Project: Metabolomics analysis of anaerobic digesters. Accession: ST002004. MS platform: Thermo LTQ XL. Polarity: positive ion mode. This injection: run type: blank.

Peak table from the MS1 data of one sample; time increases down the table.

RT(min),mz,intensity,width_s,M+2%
23.35,310.809,7.5e3,10,-
23.37,268.098,2.1e4,7,-
23.37,146.093,1.8e4,13,-
23.37,153.957,6.4e3,6,-
23.38,358.367,9.4e3,9,-
23.40,218.974,1.9e4,26,-
23.40,214.084,8.8e3,8,-
23.41,345.134,3.1e5,6,-
23.41,277.104,9.1e4,6,-
23.41,158.153,4.7e4,5,-
23.41,391.284,1.9e4,13,-
23.41,100.075,1.3e4,12,-
23.41,286.089,8.4e3,9,-
23.41,124.087,8.4e3,46,-
23.41,243.287,8.1e3,21,-
23.41,109.076,5.7e3,10,-
23.41,122.096,4.5e3,9,-
23.43,316.986,9.5e3,13,-
23.43,193.143,8.4e3,9,-
23.43,459.307,7.9e3,11,-
23.44,309.099,1.1e4,16,-
23.44,302.305,8.9e3,33,-
23.44,144.982,7.7e3,14,-
23.44,204.016,6.9e3,7,-
23.44,98.975,6.8e3,13,-
23.44,237.969,6.6e3,8,-
23.46,286.129,1.1e4,14,-
23.46,463.303,1.0e4,4,-
23.47,79.990,1.8e4,9,-
23.47,267.172,7.9e3,18,-
23.47,324.059,7.9e3,11,-
23.47,199.180,7.3e3,13,-
23.49,286.121,3.8e4,22,-
23.49,362.025,5.6e3,6,-
23.50,268.103,2.3e4,18,-
23.50,166.113,1.8e4,37,-
23.50,168.123,8.6e3,20,-
23.50,119.089,5.8e3,6,-
23.52,326.068,4.2e4,42,-
23.52,523.302,4.2e4,12,-
23.52,212.842,1.6e4,36,-
23.53,324.063,1.0e4,14,-
23.53,553.207,8.8e3,7,-
23.53,96.921,5.7e3,9,-
23.56,287.080,9.4e4,4,-
23.56,268.097,2.7e4,13,-
23.56,195.122,2.6e4,9,-
23.58,365.157,7.3e3,6,-
23.58,503.333,7.1e3,12,-
23.59,222.163,9.9e3,10,-
23.59,60.057,9.5e3,32,-
23.59,286.183,8.6e3,21,-
23.59,278.955,8.2e3,10,-
23.59,177.142,7.2e3,19,-
23.61,114.091,1.3e4,13,-
23.61,214.084,5.2e3,8,-
23.62,286.108,4.2e4,8,-
23.62,306.264,7.8e3,5,-
23.62,193.144,6.5e3,12,-
23.62,59.054,6.2e3,20,-
23.64,164.107,7.2e4,10,-
23.64,109.076,6.3e3,4,-
23.65,166.114,1.1e4,11,-
23.65,568.332,1.0e4,12,-
23.65,105.042,8.2e3,9,-
23.65,207.159,5.7e3,11,-
23.67,158.996,4.0e4,42,-
23.67,164.120,1.5e4,14,-
23.68,289.113,1.9e4,22,-
23.68,414.321,1.5e4,23,-
23.68,158.912,8.4e3,9,-
23.70,60.044,3.4e5,5,-
23.70,164.106,5.4e4,12,-
23.70,326.068,3.8e4,12,-
23.70,182.031,1.2e4,31,-
23.70,571.219,1.1e4,72,-
23.70,463.303,5.7e3,12,-
23.71,155.154,3.1e4,4,-
23.71,114.091,1.6e4,13,-
23.71,164.102,1.6e4,40,-
23.71,56.049,8.2e3,8,-
23.73,136.940,2.5e5,13,-
23.73,120.966,3.3e4,7,-
23.73,222.152,8.7e3,12,-
23.73,95.024,7.0e3,10,-
23.74,268.103,2.3e4,13,-
23.74,80.993,1.5e4,11,-
23.74,243.287,8.8e3,26,-
23.74,306.264,7.6e3,7,-
23.76,326.066,4.8e4,20,-
23.76,104.107,1.9e4,5,-
23.76,309.098,1.2e4,6,-
23.76,365.157,7.4e3,12,-
23.77,325.073,5.8e4,26,-
23.77,269.097,9.2e3,13,-
23.77,130.058,5.3e3,8,-
23.79,286.122,3.2e4,35,-
23.79,237.979,1.1e4,17,-
23.79,100.112,7.3e3,13,-
23.80,286.108,3.3e4,6,-
23.80,146.094,1.6e4,9,-
23.82,165.109,2.3e5,18,-
23.82,286.127,1.5e4,39,-
23.82,286.097,1.4e4,15,-
23.82,81.044,1.0e4,13,-
23.82,302.305,9.2e3,6,-
23.82,214.084,8.5e3,22,-
23.82,285.973,6.9e3,6,-
23.82,525.863,6.6e3,20,-
23.82,96.921,6.3e3,15,-
23.83,330.336,8.3e3,14,-
23.85,286.100,1.7e4,12,-
23.85,269.102,9.3e3,9,-
23.86,268.097,2.5e4,11,-
23.86,164.080,1.3e4,6,-
23.86,164.120,1.2e4,17,-
23.86,164.140,9.9e3,10,-
23.86,634.451,5.1e3,9,-
23.88,316.985,1.2e4,31,-
23.88,222.151,6.8e3,12,-
23.89,164.105,4.8e4,5,-
23.89,268.103,3.2e4,29,-
23.89,286.124,2.3e4,10,-
23.89,119.089,9.0e3,5,-
23.89,144.982,8.9e3,21,-
23.89,466.624,8.8e3,10,-
23.89,158.912,6.9e3,6,-
23.89,655.382,6.8e3,12,-
23.94,204.016,9.5e3,31,-
23.94,400.000,8.3e3,25,-
23.94,222.163,6.9e3,7,-
23.95,198.950,7.8e3,4,-
23.97,146.094,1.1e4,15,-
23.97,287.121,1.0e4,4,-
23.97,98.975,8.9e3,27,-
23.98,326.068,4.2e4,36,-
23.98,117.114,1.0e4,5,-
23.98,568.332,9.3e3,23,-
23.98,139.991,8.0e3,31,-
23.98,166.116,7.0e3,18,-
24.00,278.955,1.0e4,41,-
24.00,330.336,9.3e3,12,-
24.00,503.376,7.2e3,4,-
24.01,286.099,1.6e4,45,-
24.01,260.044,9.6e3,30,-
24.03,164.107,6.0e4,7,-
24.03,286.254,9.1e3,57,-
24.03,419.277,8.3e3,17,-
24.04,64.015,1.9e5,65,-
24.04,114.091,1.3e4,41,-
24.04,124.087,9.2e3,22,-
24.06,256.964,1.5e4,21,-
24.06,114.893,1.1e4,61,-
24.06,95.060,9.5e3,8,-
24.06,285.974,7.2e3,38,-
24.07,277.105,2.3e5,5,5
24.07,158.154,2.1e5,4,-
24.07,368.425,6.8e4,5,-
24.07,182.190,3.6e4,5,-
24.07,391.284,2.8e4,6,-
24.07,104.107,2.1e4,4,-
24.07,97.076,1.3e4,9,-
24.07,309.062,1.1e4,5,-
24.07,218.975,9.4e3,30,-
24.07,354.285,9.2e3,8,-
24.07,378.322,7.3e3,27,-
24.07,100.112,6.6e3,13,-
24.09,233.078,1.6e5,5,-
24.09,195.122,1.2e5,5,-
24.09,183.185,9.7e4,5,-
24.09,156.157,7.4e4,5,-
24.09,217.105,7.3e4,4,-
24.09,239.149,6.5e4,5,-
24.09,261.131,5.6e4,6,-
24.09,321.131,3.9e4,6,-
24.09,256.175,3.8e4,5,-
24.09,325.037,2.5e4,5,-
24.09,365.157,2.5e4,6,-
24.09,168.123,2.4e4,5,-
24.09,172.169,2.3e4,4,-
24.09,302.244,1.7e4,5,-
24.09,240.180,1.5e4,6,-
24.09,164.121,1.5e4,7,-
24.09,90.091,1.1e4,4,-
24.09,286.132,8.7e3,8,-
24.09,194.583,8.0e3,64,-
24.10,189.052,4.5e4,5,-
24.10,151.096,3.6e4,4,-
24.10,212.149,2.8e4,5,-
24.10,304.300,2.2e4,5,-
24.10,429.241,2.2e4,5,-
24.10,409.184,1.4e4,5,-
24.10,421.224,1.1e4,6,-
24.10,253.176,7.2e3,8,-
24.10,129.102,6.7e3,4,-
24.12,100.075,1.5e4,5,-
24.12,218.943,5.5e3,7,-
24.13,286.129,1.4e4,29,-
24.13,105.042,1.0e4,13,-
24.13,392.288,8.8e3,10,-
24.15,247.210,9.5e3,6,-
24.15,144.982,9.0e3,9,-
24.15,212.842,8.4e3,9,-
24.15,269.100,6.8e3,6,-
24.16,309.099,1.0e4,38,-
24.16,324.061,9.3e3,7,-
24.16,59.073,6.8e3,26,-
24.18,56.049,7.0e3,24,-
24.18,60.045,6.5e3,9,-
24.19,64.015,1.7e5,4,-
24.19,288.119,2.6e4,3,-
24.19,289.113,1.5e4,25,-
24.19,327.069,6.9e3,14,-
24.19,79.029,5.6e3,13,-
24.21,324.062,1.2e4,35,-
24.21,199.180,1.1e4,39,-
24.21,237.979,1.0e4,16,-
24.21,463.303,8.8e3,14,-
24.21,213.934,6.3e3,7,-
24.22,286.103,1.3e4,16,-
24.22,324.077,1.2e4,11,-
24.22,263.178,1.0e4,26,-
24.22,164.118,1.0e4,5,-
24.24,234.917,9.8e3,11,-
24.24,305.087,8.6e3,20,-
24.24,81.044,7.5e3,8,-
24.25,325.073,6.0e4,34,-
24.25,104.992,7.2e3,8,-
24.27,286.107,4.2e4,34,-
24.27,59.060,2.0e4,6,-
24.27,391.225,1.0e4,4,-
24.27,77.004,6.3e3,9,-
24.27,270.094,5.8e3,12,-
24.28,164.113,7.6e4,16,-
24.28,286.120,4.4e4,48,-
24.28,124.095,9.4e3,14,-
24.28,269.100,8.4e3,15,-
24.31,277.105,1.6e5,4,-
24.31,158.154,1.3e5,7,-
24.31,233.078,1.3e5,4,-
24.31,321.131,3.8e4,4,-
24.31,168.123,1.6e4,4,-
24.31,198.950,7.3e3,46,-
24.33,164.099,1.1e4,22,-
24.33,95.024,5.7e3,4,-
24.33,247.210,5.6e3,8,-
24.34,316.986,1.6e4,12,-
24.34,289.113,1.4e4,14,-
24.34,256.964,1.2e4,20,-
24.34,286.097,9.2e3,5,-
24.34,207.159,4.9e3,5,-
24.34,67.029,4.8e3,20,-
24.37,59.061,1.7e4,5,-
24.37,222.005,9.7e3,14,-
24.37,60.057,7.8e3,6,-
24.37,266.157,6.8e3,6,-
24.39,165.109,1.9e5,8,-
24.39,146.094,1.9e4,9,-
24.39,274.274,9.9e3,15,-
24.39,302.305,8.6e3,20,-
24.39,158.985,7.7e3,19,-
24.40,612.359,8.3e3,13,-
24.42,155.154,1.2e5,5,-
24.42,345.134,1.0e5,4,-
24.42,117.114,1.2e4,6,-
24.43,326.068,4.7e4,4,-
24.43,278.955,7.1e3,7,-
24.43,139.991,7.0e3,28,-
24.45,277.104,2.2e4,4,-
24.45,286.126,1.4e4,23,-
24.45,144.982,9.3e3,19,-
24.45,358.368,8.4e3,15,-
24.45,172.152,8.2e3,7,-
24.45,419.276,6.4e3,15,-
24.46,354.941,1.3e4,46,-
24.46,507.328,6.2e3,6,-
24.48,81.044,1.0e4,15,-
24.48,463.303,9.3e3,5,-
24.48,267.172,6.9e3,9,-
24.49,286.107,3.9e4,21,-
24.49,309.099,8.4e3,5,-
24.49,222.163,6.0e3,10,-
24.49,104.992,5.4e3,6,-
24.51,286.121,4.5e4,22,-
24.51,326.067,3.7e4,7,-
24.51,288.117,2.6e4,22,-
24.51,525.861,7.0e3,6,-
24.52,164.080,1.1e4,19,-
24.52,96.922,6.2e3,10,-
24.54,286.089,6.6e3,5,-
24.55,277.104,8.1e4,3,-
24.55,233.078,5.0e4,3,-
24.55,195.122,2.9e4,6,-
24.55,321.131,2.5e4,5,-
24.55,217.105,2.5e4,5,-
24.55,207.158,1.0e4,6,-
24.55,243.287,8.8e3,39,-
24.55,222.005,7.7e3,20,-
24.55,409.183,7.5e3,8,-
24.55,286.184,7.0e3,11,-
24.55,95.024,6.1e3,9,-
24.57,324.077,1.3e4,21,-
24.58,568.331,1.1e4,12,-
24.58,100.075,7.3e3,9,-
24.60,268.097,4.3e4,12,-
24.60,56.049,7.1e3,11,-
24.61,288.121,1.4e4,24,-
24.63,286.108,3.5e4,5,-
24.63,146.099,8.6e3,25,-
24.64,365.157,7.3e3,6,-
24.66,155.154,2.9e5,4,-
24.66,345.134,1.9e5,4,-
24.66,277.105,5.1e4,4,-
24.66,158.153,2.3e4,5,-
24.66,146.093,1.6e4,12,-
24.67,140.002,1.6e5,82,-
24.67,268.096,2.0e4,7,-
24.67,346.163,1.7e4,8,-
24.67,286.254,7.5e3,8,-
24.67,267.172,5.5e3,7,-
24.70,165.109,1.9e5,4,-
24.70,164.098,1.0e4,4,-
24.70,193.144,6.5e3,18,-
24.71,164.106,4.5e4,5,-
24.71,330.337,1.1e4,35,-
24.71,278.955,9.4e3,7,-
24.73,164.107,6.8e4,6,-
24.73,286.107,4.3e4,4,-
24.73,324.062,1.2e4,7,-
24.73,81.044,8.5e3,9,-
24.75,525.864,6.1e3,10,-
24.76,124.087,8.0e3,12,-
24.76,507.329,7.9e3,6,-
24.76,463.303,7.8e3,6,-
24.76,358.368,6.8e3,7,-
24.76,139.991,6.3e3,17,-
24.77,167.110,9.5e3,21,-
24.79,59.059,2.9e4,5,-
24.80,164.124,7.8e3,6,-
24.80,144.982,7.5e3,12,-
24.82,269.103,7.4e3,7,-
24.82,328.321,4.7e3,10,-
24.83,98.975,9.8e3,9,-
24.83,266.157,5.7e3,5,-
24.85,466.623,7.9e3,5,-
24.85,109.076,6.5e3,4,-
24.86,362.025,1.0e4,30,-
24.89,96.921,7.1e3,11,-
24.91,309.099,1.0e4,14,-
24.91,305.087,9.5e3,25,-
24.91,218.975,7.3e3,21,-
24.91,130.058,5.5e3,5,-
24.95,155.154,1.9e5,4,-
24.95,345.134,1.1e5,4,-
24.95,287.081,5.3e4,4,-
24.95,277.105,4.6e4,4,-
